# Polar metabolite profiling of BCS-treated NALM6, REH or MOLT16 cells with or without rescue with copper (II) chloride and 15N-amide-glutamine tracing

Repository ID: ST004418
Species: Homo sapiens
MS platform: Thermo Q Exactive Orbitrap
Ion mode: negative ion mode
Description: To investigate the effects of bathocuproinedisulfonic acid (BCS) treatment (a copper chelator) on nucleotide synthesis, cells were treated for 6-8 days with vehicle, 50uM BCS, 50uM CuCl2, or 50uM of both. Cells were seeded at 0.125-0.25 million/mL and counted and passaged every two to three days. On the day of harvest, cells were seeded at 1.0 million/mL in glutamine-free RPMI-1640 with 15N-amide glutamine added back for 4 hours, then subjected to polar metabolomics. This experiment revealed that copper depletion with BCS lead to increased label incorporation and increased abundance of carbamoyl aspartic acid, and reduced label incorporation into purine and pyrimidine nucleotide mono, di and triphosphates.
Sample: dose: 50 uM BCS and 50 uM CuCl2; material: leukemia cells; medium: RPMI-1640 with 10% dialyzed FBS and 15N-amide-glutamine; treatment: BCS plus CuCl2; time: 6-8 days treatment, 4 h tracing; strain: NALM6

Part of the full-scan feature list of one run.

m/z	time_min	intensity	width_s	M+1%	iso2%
379.007	1.78	8.0e7	14	18	8
422.997	1.78	7.4e7	18	20	-
226.019	1.78	2.6e7	11	9	4
153.998	1.78	1.8e7	15	6	-
255.234	1.78	9.6e6	4	18	1
333.014	1.78	9.5e6	14	15	16
306.986	1.78	8.1e6	3	-	-
283.265	1.78	6.5e6	4	20	2
242.014	1.78	4.5e6	11	10	1
350.976	1.78	4.1e6	18	14	-
847.000	1.80	4.3e6	12	38	26
424.992	1.90	5.1e6	6	19	2
94.981	1.90	4.6e6	21	-	-
547.964	2.00	4.5e6	6	23	40
226.019	2.15	1.8e7	12	10	5
847.001	2.15	3.5e6	7	37	22
547.964	2.15	3.5e6	9	23	40
94.981	2.20	5.3e6	25	-	-
155.987	2.42	1.4e7	7	6	35
222.983	2.42	6.1e6	10	9	5
161.037	2.42	4.4e6	7	8	-
199.977	2.42	3.9e6	7	6	33
135.058	2.45	7.4e7	7	8	-
178.993	2.45	3.2e7	13	8	5
193.009	2.45	8.1e6	13	9	4
165.068	2.45	6.6e6	6	9	-
237.052	2.45	6.3e6	4	11	-
169.993	2.45	4.7e6	16	-	-
121.042	2.45	3.5e6	6	6	-
379.007	2.54	2.0e7	3	15	8
226.019	2.54	7.8e6	3	9	5
121.001	2.54	4.1e6	16	-	-
646.986	2.54	4.1e6	3	27	14
164.990	2.54	3.3e6	16	7	-
424.000	2.54	3.3e6	4	-	-
222.983	2.69	5.5e6	7	9	4
121.001	2.79	4.1e6	6	-	-
170.003	2.79	3.3e6	18	6	33
259.031	2.82	1.3e7	19	27	-
222.983	2.82	8.8e6	4	9	4
